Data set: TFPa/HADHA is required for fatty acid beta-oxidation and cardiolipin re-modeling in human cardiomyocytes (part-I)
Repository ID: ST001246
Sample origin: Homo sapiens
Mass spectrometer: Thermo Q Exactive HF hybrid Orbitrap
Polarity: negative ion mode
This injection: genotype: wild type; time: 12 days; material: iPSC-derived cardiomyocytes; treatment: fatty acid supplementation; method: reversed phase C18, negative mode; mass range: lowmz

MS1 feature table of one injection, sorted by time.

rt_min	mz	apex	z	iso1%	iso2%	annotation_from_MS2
5.27	100.9323	3.6e6	-	-	-
5.28	766.5400	1.1e6	1	41	16
5.30	748.5295	7.0e7	1	48	12	C43H76NO7P [M-H]-
5.32	792.5772	3.0e7	1	48	12
5.32	473.4000	1.4e7	-	-	-	C31H53O3-
5.32	778.5615	8.1e6	1	44	13
5.32	840.5769	3.9e6	1	48	16
5.32	519.4058	2.1e6	1	32	-
5.35	474.4034	4.6e6	-	-	-
5.36	698.5138	1.0e7	1	44	9	C39H74NO7P [M-H]-
5.38	100.9323	1.8e6	-	-	-
5.39	774.5453	2.7e6	1	53	17	C45H78NO7P [M-H]-
5.40	818.5929	5.7e7	1	48	13
5.40	766.5402	2.0e7	1	47	13
5.40	724.5296	1.2e7	1	44	10	C41H76NO7P [M-H]-
5.40	804.5773	1.0e7	1	50	13
5.40	740.5249	2.1e6	1	46	11	PE 36:3, C41H76NO8P [M-H]-
5.40	790.5405	2.0e6	1	48	-	C45H78NO8P [M-H]-
5.43	736.5297	2.5e6	1	43	8
5.46	868.6085	4.3e6	1	55	17	PC 38:4, C46H84NO8P [M+CH3COO]-
5.46	792.5552	4.2e6	1	49	-	PE 40:5, C45H80NO8P [M-H]-
5.46	854.5924	1.3e6	1	49	14	PC 38:4, C46H84NO8P [M+HCOO]-
5.47	844.6085	9.6e6	1	51	16	PC 36:2, C44H84NO8P [M+CH3COO]-
5.47	830.5930	3.0e6	1	51	17	PC 36:2, C44H84NO8P [M+HCOO]-
5.47	100.9323	1.4e6	-	-	-
5.48	596.5265	1.4e7	1	41	10	Cer 34:1;O2, C34H67NO3 [M+CH3COO]-
5.48	582.5108	1.0e7	1	37	8	C35H68NO5-
5.48	572.4819	2.4e6	1	37	33
5.48	536.5046	1.1e6	1	36	4
5.50	599.5011	1.9e6	1	45	8
5.52	716.5246	1.1e7	1	47	10	PE 34:1, C39H76NO8P [M-H]-
5.54	736.5298	1.1e6	1	42	-
5.55	165.0399	1.1e6	-	-	-
5.58	766.5402	4.1e7	1	47	14
5.59	622.5421	1.1e6	1	42	9
5.59	134.8935	1.0e6	-	-	-
5.61	742.5406	7.1e6	1	47	12
5.61	792.5557	1.7e6	1	51	12	PE 40:5, C45H80NO8P [M-H]-
5.68	802.5981	2.0e6	1	46	-
5.69	750.5453	3.9e7	1	45	12
5.69	724.5298	1.7e6	-	-	-
5.71	449.3126	1.3e6	-	-	-
5.71	778.5985	1.1e6	1	44	-	C40H82NO7P [M+CH3COO]-
5.72	870.6243	1.2e6	1	57	16	PC 38:3, C46H86NO8P [M+CH3COO]-
5.74	776.5611	5.3e6	1	49	12	C45H80NO7P [M-H]-
5.77	804.6136	2.5e6	1	48	14
5.77	790.5977	1.1e6	1	48	13
5.78	674.5136	2.9e6	1	47	9	C37H74NO7P [M-H]-
5.79	158.9745	4.7e6	-	-	-
5.82	613.5166	6.7e6	1	39	8
5.82	586.4978	5.8e6	1	43	32
5.82	710.5042	2.7e6	1	57	14
5.82	596.5266	2.3e7	1	40	9	C36H70NO5-
5.82	610.5420	2.0e7	1	42	9	Cer 35:1;O2, C35H69NO3 [M+CH3COO]-
5.82	700.5296	1.8e7	1	45	10	C39H75NO7P-
5.82	158.9745	4.6e6	-	-	-
5.82	768.5555	2.4e6	-	-	-	PE 38:3, C43H80NO8P [M-H]-
5.82	550.5204	1.6e6	1	41	11
5.85	769.5589	1.2e6	-	-	-
5.86	750.5453	4.8e7	1	48	13	C43H77NO7P-
5.86	100.9323	4.0e6	-	-	-
5.86	491.3596	3.0e6	-	-	-
5.86	134.8935	1.1e6	-	-	-
5.88	776.5610	2.4e6	1	52	19	C45H80NO7P [M-H]-
5.91	817.6456	1.4e6	1	57	14	C43H87N2O6P [M+CH3COO]-
5.92	100.9325	2.2e6	-	-	-
5.96	820.6089	3.2e6	1	47	15	PC 34:0, C42H84NO8P [M+CH3COO]-
5.97	726.5455	4.3e6	1	46	12	C41H77NO7P-
5.97	806.5931	1.4e6	1	47	12
5.99	869.6766	1.3e6	1	53	17	C49H94N2O8P-
6.03	846.6242	7.4e6	1	49	13	PC 36:1, C44H86NO8P [M+CH3COO]-
6.03	794.5718	6.5e6	1	50	14	PE 40:4, C45H82NO8P [M-H]-
6.03	832.6089	3.1e6	1	49	14
6.04	768.5560	4.2e6	1	48	13	PE 38:3, C43H80NO8P [M-H]-
6.04	100.9325	1.3e6	-	-	-
6.07	239.0594	1.1e6	-	-	-
6.10	718.5404	8.7e6	1	43	12	PE 34:0, C39H78NO8P [M-H]-
6.10	675.5213	1.1e6	1	49	13
6.14	100.9323	3.9e6	-	-	-
6.14	752.5608	7.1e6	1	48	14	C43H80NO7P [M-H]-
6.14	724.5201	1.4e6	1	48	14
6.15	744.5561	1.3e7	1	44	11
6.15	610.5421	5.6e6	1	42	9	C37H72NO5-
6.15	624.5578	5.5e6	1	41	10	C36H71NO3 [M+CH3COO]-
6.15	627.5324	3.1e6	1	39	10
6.15	600.5134	2.7e6	1	41	30
6.20	770.5716	1.3e6	1	49	15	PE 38:2, C43H82NO8P [M-H]-
6.20	115.9195	1.2e6	-	-	-
6.29	100.9323	4.6e6	-	-	-
6.29	127.0001	1.0e6	-	-	-
6.30	115.9195	1.3e6	-	-	-
6.31	778.5769	9.8e6	1	53	15	C45H81NO7P-
6.34	752.5611	1.1e6	1	44	-	C43H80NO7P [M-H]-
6.36	100.9323	4.5e6	-	-	-
6.40	127.0001	1.1e6	-	-	-
6.43	158.9745	7.3e6	-	-	-
6.43	100.9324	5.2e6	-	-	-
6.43	702.5453	2.4e6	1	51	13	C39H78NO7P [M-H]-
6.43	367.2441	1.4e6	1	24	35
6.43	115.9195	1.3e6	-	-	-
